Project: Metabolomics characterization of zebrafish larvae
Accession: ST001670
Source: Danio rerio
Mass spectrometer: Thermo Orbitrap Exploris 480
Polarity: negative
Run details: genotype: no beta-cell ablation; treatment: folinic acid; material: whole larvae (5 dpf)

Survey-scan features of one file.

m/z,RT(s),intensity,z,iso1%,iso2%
436.146,372,7.4e4,-,-,-
316.121,372,7.1e4,-,-,-
159.066,372,6.4e4,-,-,-
414.165,372,5.8e4,-,-,-
296.118,372,5.6e4,-,-,-
269.212,372,5.5e4,-,-,-
107.054,372,5.5e4,-,-,-
341.037,373,5.4e5,-,-,-
403.162,373,4.6e5,1,24,-
295.140,373,3.7e5,-,-,-
284.125,373,3.4e5,-,-,-
167.079,373,2.9e5,-,-,-
565.200,373,2.6e5,-,-,-
200.986,373,2.5e5,-,-,-
251.114,373,2.3e5,-,-,-
265.075,373,2.3e5,-,-,-
342.060,373,2.2e5,-,-,-
385.572,373,2.2e5,-,-,-
242.187,373,1.9e5,-,-,-
305.018,373,1.9e5,-,-,-
215.056,373,1.6e5,-,-,-
316.043,373,1.5e5,-,-,-
207.088,373,1.5e5,-,-,-
237.055,373,1.5e5,-,-,-
379.173,373,1.5e5,-,-,-
236.035,373,1.3e5,-,-,-
362.084,373,1.3e5,-,-,-
77.015,373,1.2e5,-,-,-
316.080,373,1.1e5,-,-,-
414.138,373,8.8e4,-,-,-
185.082,373,7.7e4,-,-,-
302.996,373,7.3e4,-,-,-
288.099,373,6.6e4,-,-,-
287.143,373,6.4e4,-,-,-
266.070,373,6.3e4,-,-,-
180.067,373,6.3e4,-,-,-
159.041,373,6.2e4,-,-,-
482.756,373,5.3e4,-,-,-
145.014,373,6.0e5,-,-,-
152.996,373,3.6e5,-,-,-
